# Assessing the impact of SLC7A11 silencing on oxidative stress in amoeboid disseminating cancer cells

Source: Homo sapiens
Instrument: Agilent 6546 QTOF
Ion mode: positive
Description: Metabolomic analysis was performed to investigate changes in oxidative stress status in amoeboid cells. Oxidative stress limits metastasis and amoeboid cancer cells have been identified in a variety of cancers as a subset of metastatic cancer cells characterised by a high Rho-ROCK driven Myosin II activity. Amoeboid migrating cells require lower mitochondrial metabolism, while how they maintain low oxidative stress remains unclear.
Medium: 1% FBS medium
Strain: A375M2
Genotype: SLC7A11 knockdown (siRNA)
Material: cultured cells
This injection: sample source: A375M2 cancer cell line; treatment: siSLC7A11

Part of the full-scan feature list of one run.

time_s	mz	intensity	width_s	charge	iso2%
1052	359.144	8.6e3	7	-	-
1052	329.228	6.7e3	10	-	-
1052	415.300	5.2e3	26	-	-
1054	417.141	2.0e4	6	1	-
1054	491.288	5.1e3	11	-	-
1054	325.095	5.0e3	5	-	-
1055	425.154	9.5e3	10	1	-
1055	590.451	6.8e3	18	-	-
1055	337.319	6.7e3	6	-	-
1055	251.163	4.9e3	6	-	-
1056	353.350	2.2e4	7	1	-
1056	493.245	1.2e4	6	2	-
1056	963.498	1.1e4	6	1	18
1056	351.176	1.0e4	6	-	-
1057	194.116	1.2e4	6	-	-
1057	305.282	1.2e4	50	-	-
1057	491.128	6.2e3	6	-	-
1058	495.218	5.7e3	6	-	-
1058	335.099	5.4e3	55	-	-
1059	471.232	1.7e4	6	2	-
1059	343.149	9.1e3	7	-	-
1059	335.217	8.0e3	17	-	-
1059	464.383	5.0e3	11	-	-
1059	935.446	5.0e3	7	-	-
1060	307.074	1.3e4	6	-	-
1060	571.362	6.1e3	6	-	-
1061	235.131	1.2e4	7	-	-
1061	449.147	8.1e3	6	-	-
1061	285.091	5.9e3	7	-	-
1062	264.897	1.3e4	139	-	-
1062	273.087	1.1e4	6	-	-
1062	391.330	1.1e4	7	1	-
1062	286.879	9.0e3	101	-	-
1062	415.121	8.1e3	5	1	-
1062	377.164	8.0e3	7	1	-
1062	771.516	6.9e3	7	1	-
1062	913.548	5.5e3	6	1	-
1063	318.314	1.8e4	5	-	-
1063	319.317	7.5e3	3	-	-
1063	330.334	5.9e3	4	-	-
1063	355.300	5.2e3	16	-	-
1063	787.508	5.2e3	9	1	-
1063	425.156	4.9e3	3	-	-
1064	281.293	1.6e4	5	1	-
1064	371.144	1.1e4	11	1	-
1065	149.059	5.0e3	5	-	-
1066	280.298	1.1e4	5	-	-
1066	307.223	7.0e3	9	-	-
1066	1067.785	5.3e3	29	-	-
1066	249.156	4.9e3	64	-	-
1067	451.191	2.0e4	6	1	-
1067	249.108	1.6e4	6	-	-
1067	299.100	1.4e4	7	1	-
1067	421.217	6.7e3	6	-	-
1067	357.165	6.4e3	7	-	-
1067	270.314	6.2e3	8	-	-
1068	427.170	1.3e4	19	-	-
1069	539.207	2.3e4	5	1	-
1069	423.196	1.6e4	6	1	-
1069	555.180	7.1e3	7	1	-
1069	235.131	6.4e3	6	-	-
1070	310.233	2.0e4	5	1	-
1070	342.371	1.5e4	6	1	-
1070	315.155	1.3e4	8	1	-
1070	331.129	8.7e3	6	-	-
1070	461.306	5.2e3	5	-	-
1071	496.386	6.1e3	4	-	-
1072	682.352	9.6e3	5	1	-
1072	417.280	6.8e3	8	-	-
1072	355.206	5.2e3	8	-	-
1073	407.166	2.3e4	6	1	-
1073	255.120	5.2e3	16	-	-
1074	285.202	1.2e4	7	-	-
1075	329.228	1.0e4	7	-	-
1075	373.254	7.7e3	7	-	-
1075	363.139	6.1e3	6	-	-
1075	332.329	5.2e3	5	-	-
1077	430.387	6.6e3	21	-	-
1077	514.239	4.9e3	12	-	-
1078	583.269	8.9e3	7	1	-
1078	590.453	8.4e3	43	-	-
1078	609.331	5.9e3	6	1	-
1079	337.233	1.4e4	8	1	-
1079	507.216	1.1e4	9	1	-
1079	515.256	6.4e3	6	-	-
1079	1007.525	5.2e3	5	1	-
1081	493.164	7.4e3	6	-	-
1081	435.354	6.7e3	5	-	-
1081	369.259	5.4e3	11	1	-
1082	457.151	9.6e3	6	1	-
1082	352.124	5.7e3	5	-	-
1082	671.253	4.9e3	8	-	-
1083	300.288	6.7e3	9	-	-
1085	539.243	2.2e4	7	1	11
1085	385.340	1.2e4	5	1	-
1085	249.181	9.3e3	6	-	-
1085	425.285	7.8e3	9	1	-
1085	1068.801	5.8e3	25	-	-
1086	381.259	2.3e4	7	1	-
1086	935.448	1.2e4	6	1	34
1087	105.953	7.6e3	210	-	-
1087	367.128	7.4e3	7	-	-
1087	429.186	7.1e3	13	1	-
1087	571.369	5.0e3	11	-	-
1088	520.249	2.1e4	6	1	-
1088	268.298	7.6e3	6	-	-
1088	875.446	7.2e3	6	1	-
1088	469.180	6.6e3	17	1	-
1089	516.303	1.7e4	8	1	-
1089	494.321	1.5e4	7	1	-
1089	548.272	8.0e3	5	1	-
1089	526.289	6.4e3	7	-	-
1090	104.106	1.0e4	8	-	-
1090	303.155	1.0e4	9	-	-
1090	448.252	6.5e3	15	-	-
1090	580.339	6.4e3	6	1	-
1091	312.360	1.3e4	7	-	-
1091	367.366	8.4e3	6	1	-
1091	357.144	7.3e3	7	-	-
1092	365.113	2.1e4	6	1	-
1092	312.362	1.1e4	6	-	-
1092	383.123	1.1e4	7	1	-
1092	773.397	7.2e3	8	-	-
1092	475.362	5.6e3	6	-	-
1093	381.086	1.0e4	6	1	-
1093	879.516	7.4e3	6	-	-
1093	895.510	5.9e3	6	1	-
1093	247.072	5.3e3	5	-	-
1093	399.097	5.1e3	6	-	-
1096	283.261	1.2e4	7	1	-
1096	502.290	1.1e4	6	1	23
1096	422.260	1.1e4	6	1	-
1096	241.176	9.8e3	5	-	-
1096	427.387	7.6e3	5	-	-
1097	337.103	2.2e4	6	1	-
1097	524.272	1.4e4	6	1	-
1097	400.340	1.2e4	5	1	-
1097	523.212	1.1e4	7	1	-
1097	355.084	1.0e4	6	-	-
1097	121.028	7.3e3	9	-	-
1097	853.514	7.2e3	6	1	-
1097	340.355	7.2e3	6	-	-
1097	149.059	6.6e3	6	-	-
1097	546.256	6.0e3	7	-	-
1098	729.385	1.1e4	6	1	-
1098	119.085	7.4e3	5	-	-
1098	869.507	6.5e3	5	1	-
1098	484.372	5.5e3	5	-	-
1098	818.352	5.1e3	4	-	-
1098	299.160	5.0e3	40	-	-
1098	459.131	4.9e3	6	-	-
1099	337.160	1.4e4	16	-	-
1099	532.408	6.7e3	27	-	-
1099	483.197	6.2e3	14	-	-
1100	599.234	1.5e4	5	1	-
1100	661.270	6.6e3	6	-	-
1100	487.228	5.4e3	19	-	-
1101	590.453	9.4e3	17	-	-
1101	470.211	9.0e3	4	1	-
1101	408.291	8.6e3	5	-	-
1101	379.170	4.9e3	10	-	-
1102	277.178	8.1e3	8	-	-
1102	430.273	6.5e3	5	-	-
1102	270.314	5.4e3	9	-	-
1103	569.380	9.5e3	6	-	-
1103	429.254	6.8e3	12	1	-
1103	360.337	6.7e3	5	-	-
1103	322.345	6.1e3	16	1	-
1103	533.362	5.0e3	15	-	-
1104	673.205	9.1e3	5	1	-
1104	221.116	5.5e3	10	-	-
1104	321.142	5.1e3	6	-	-
1105	381.144	9.9e3	7	-	-
1105	443.418	5.3e3	4	-	-
1106	804.542	2.1e4	17	-	-
1106	315.155	1.0e4	6	-	-
1106	389.170	6.9e3	6	-	-
1107	372.363	1.6e4	18	1	-
1107	415.270	1.6e4	20	-	-
1107	365.191	1.5e4	6	1	30
1107	400.340	5.6e3	6	-	-
1107	309.277	5.2e3	5	-	-
1107	321.237	5.1e3	16	-	-
1107	383.159	4.9e3	7	-	-
1108	433.337	1.2e4	5	1	-
1108	439.170	8.9e3	10	1	-
1108	337.073	7.1e3	5	-	-
1108	455.319	4.8e3	4	-	-
1109	653.357	1.5e4	6	1	-
1109	539.243	6.9e3	6	1	-
1109	335.099	5.5e3	38	-	-
1109	429.186	5.4e3	14	-	-
1109	426.356	4.9e3	5	-	-
1110	805.545	7.5e3	17	-	-
1110	771.454	7.3e3	5	1	-
1110	317.171	6.5e3	7	-	-
1110	809.581	6.4e3	32	-	-
1110	566.317	5.5e3	8	-	-
1111	943.660	1.5e4	17	1	28
1111	359.198	1.5e4	6	1	-
1111	895.581	5.4e3	4	1	-
1112	397.158	1.1e4	6	-	-
1112	324.361	6.2e3	5	-	-
1112	367.207	4.9e3	8	-	-
1113	223.110	1.6e4	6	1	-
1114	326.658	1.3e4	5	3	-
1114	326.679	1.2e4	4	2	-
1114	326.634	1.1e4	4	-	-
1114	326.698	9.6e3	4	-	-
1114	145.064	7.9e3	5	-	-
1114	326.973	5.6e3	4	-	-
1114	329.401	5.3e3	4	-	-
1115	345.182	8.4e3	6	-	-
1116	609.332	2.2e4	7	1	-
1116	590.316	7.9e3	6	1	-
1117	495.217	7.3e3	5	-	-
1118	1053.387	1.1e4	5	1	-
1118	451.228	6.0e3	5	-	-
1119	353.134	2.0e4	6	1	-
1119	804.543	2.0e4	21	1	-
1119	599.234	9.6e3	6	1	-
1119	429.164	7.9e3	9	1	-
1119	398.361	6.9e3	5	-	-
1119	443.332	5.8e3	62	-	-
1119	570.279	5.1e3	9	-	-
1120	359.238	1.9e4	7	1	11
1120	943.660	1.7e4	18	1	-
1120	437.209	6.8e3	4	-	-
1120	540.390	6.5e3	10	-	-
1120	550.287	6.4e3	6	1	-
1120	528.304	5.9e3	7	-	-
1120	365.264	5.5e3	35	-	-
1121	573.168	7.3e3	6	1	-
1121	592.261	6.2e3	8	1	-
1121	340.391	5.8e3	7	-	-
1121	556.393	5.6e3	8	-	-
1122	209.152	1.4e4	6	-	-
1122	402.355	1.3e4	29	-	-
1123	570.381	5.4e3	7	-	-
1123	336.177	5.0e3	5	-	-
1124	416.371	1.1e4	6	1	-
1124	481.257	5.3e3	76	-	-
1125	149.022	2.4e4	54	1	-
1125	309.324	7.9e3	5	-	-
1125	333.313	7.3e3	57	-	-
1125	205.157	4.9e3	10	-	-
1126	565.208	7.2e3	4	-	-
1126	511.248	5.4e3	22	-	-
1127	387.269	7.4e3	7	-	-
1127	566.318	6.2e3	8	-	-
1127	299.218	5.9e3	8	-	-
1127	544.335	5.1e3	10	-	-
1128	358.348	5.8e3	41	-	-
1128	504.302	5.0e3	10	1	-
1130	399.097	2.0e4	5	1	-
1130	381.143	2.0e4	6	1	-
1130	279.157	5.8e3	58	-	-
1131	105.033	1.9e4	6	-	-
1131	707.236	1.8e4	5	1	20
1131	913.518	1.7e4	5	1	28
1131	391.282	1.4e4	51	1	-
1131	261.087	1.3e4	6	-	-
1131	743.257	1.2e4	5	1	-
1131	343.131	1.2e4	6	1	-
1131	725.244	9.6e3	5	1	-
1131	755.386	8.6e3	6	1	-
1131	222.147	5.3e3	7	-	-
1132	381.106	1.0e4	7	1	37
1132	301.139	8.7e3	29	-	-
1132	484.231	6.0e3	5	-	-
1132	507.217	5.2e3	22	-	-
1133	340.392	2.4e4	4	1	-
1133	397.139	1.6e4	5	1	14
1133	896.531	7.2e3	6	-	-
1133	757.399	6.2e3	6	1	-
1134	581.253	1.1e4	7	1	-
1134	607.238	4.8e3	5	-	-
1135	226.950	8.8e3	92	-	-
1135	520.337	8.6e3	9	-	-
1135	542.318	6.8e3	8	-	-
1136	547.248	1.1e4	5	-	-
1136	487.227	7.2e3	18	-	-
1136	1084.784	6.3e3	21	-	-
1136	481.401	6.2e3	7	-	-
1136	406.200	5.1e3	61	-	-
1137	885.518	1.7e4	7	1	26
1137	901.511	1.2e4	7	1	30
1137	761.390	1.2e4	6	1	-
1137	598.248	1.1e4	7	1	-
1137	387.089	1.1e4	5	-	-
1137	119.085	9.8e3	7	-	-
1138	554.285	2.0e4	6	1	-
1138	408.181	8.2e3	5	1	-
1138	433.180	7.5e3	5	-	-
1139	347.181	1.8e4	6	1	-
1139	268.298	1.5e4	4	-	-
1139	540.405	4.9e3	14	-	-
1140	251.124	7.0e3	8	-	-
1140	504.277	6.7e3	9	-	-
1140	498.305	6.3e3	7	-	-
1140	591.455	5.3e3	49	-	-
1141	475.322	1.4e4	9	1	-
1141	337.118	8.4e3	5	-	-
1141	435.170	7.8e3	5	-	-
1141	369.382	7.3e3	18	-	-
1141	589.248	5.9e3	4	-	-
1141	329.170	5.3e3	14	-	-
1142	457.151	8.6e3	6	-	-
1143	830.565	6.2e3	18	-	-
1144	311.292	2.0e4	6	1	-
1144	556.454	1.4e4	6	1	-
1144	437.212	8.6e3	10	1	-
1144	607.241	7.8e3	5	-	-
1144	388.358	6.8e3	28	-	-
1145	426.340	9.0e3	7	1	-
1145	570.383	4.9e3	8	1	-
1146	382.315	9.7e3	6	-	-
1146	313.233	7.7e3	8	-	-
1146	241.176	7.2e3	6	-	-
1146	472.228	7.1e3	5	-	-
1146	200.200	6.8e3	7	-	-
1146	659.255	6.5e3	6	-	-
1146	409.234	6.2e3	6	-	-
1146	451.191	5.7e3	5	-	-
1146	365.287	5.3e3	7	-	-
1147	354.407	1.9e4	5	-	-
1147	539.315	1.2e4	6	1	-
1147	429.316	5.2e3	61	-	-
1148	255.191	9.0e3	7	-	-
1148	321.262	7.0e3	6	-	-
1149	574.248	2.1e4	7	1	-
1149	428.371	8.9e3	15	-	-
1149	642.236	6.9e3	5	-	-
1149	397.138	6.3e3	7	-	-
1149	672.415	5.2e3	34	1	-
1149	481.257	5.2e3	25	-	-
1150	509.225	5.0e3	5	-	-
1150	691.260	4.9e3	4	-	-
1151	351.176	2.1e4	15	1	-
1151	439.228	1.6e4	12	1	-
1151	618.312	1.0e4	7	1	-
1151	513.338	6.7e3	14	-	-
1151	399.305	6.0e3	43	-	-
1151	611.242	5.7e3	4	-	-
1151	322.200	5.4e3	9	-	-
1151	713.333	5.3e3	13	1	-
1152	232.111	7.0e3	6	-	-
1152	596.331	6.6e3	6	1	-
1153	592.334	7.9e3	8	1	-
1153	400.391	6.4e3	8	-	-
1153	199.110	6.1e3	6	-	-
1153	549.227	5.7e3	5	-	-
1154	513.341	5.8e3	25	-	-
1154	591.404	4.9e3	13	-	-
1155	465.243	1.3e4	5	1	-
1155	1070.791	5.5e3	21	1	-
1156	363.175	6.5e3	7	-	-
1157	569.380	1.5e4	15	-	-
1157	497.219	1.2e4	5	-	-
1157	409.217	6.2e3	7	-	-
1157	353.191	6.1e3	18	-	-
1157	1085.805	5.9e3	14	-	-
1158	843.364	8.3e3	7	1	-
1159	245.152	9.2e3	20	-	-
1159	444.402	7.4e3	4	-	-
1159	105.069	5.5e3	12	-	-
1160	383.159	5.7e3	8	-	-
1161	185.131	7.8e3	8	-	-
1161	837.342	6.0e3	6	1	-
1162	243.134	2.5e4	6	1	-
1162	381.144	1.2e4	11	1	-
1162	881.530	9.4e3	6	1	33
1162	679.277	9.0e3	5	1	-
1162	367.107	7.9e3	6	-	-
1162	655.300	7.1e3	4	-	-
1162	103.053	5.4e3	4	-	-
1163	343.129	7.6e3	11	-	-
1163	509.431	6.6e3	6	-	-
1163	157.100	6.4e3	10	-	-
1163	131.048	6.0e3	4	-	-
1163	876.551	5.3e3	14	-	-
1164	530.318	7.2e3	11	1	-
1164	793.314	7.0e3	6	-	-
1164	315.154	6.5e3	8	-	-
1165	143.085	2.0e4	6	1	-
1165	305.172	1.4e4	12	-	-
1165	128.061	9.7e3	9	-	-
1165	219.173	6.5e3	9	-	-
1165	171.116	6.3e3	7	-	-
1165	321.238	6.3e3	66	-	-
1166	199.110	2.0e4	6	-	-
1166	259.131	9.7e3	7	-	-
1166	458.350	6.5e3	27	-	-
1166	231.136	6.4e3	9	-	-
1166	413.371	5.8e3	5	-	-
1167	227.105	1.3e4	6	-	-
1167	677.368	1.2e4	6	1	-
1167	413.191	9.2e3	6	1	-
1167	435.196	6.5e3	6	-	-
1167	749.290	5.5e3	7	-	-
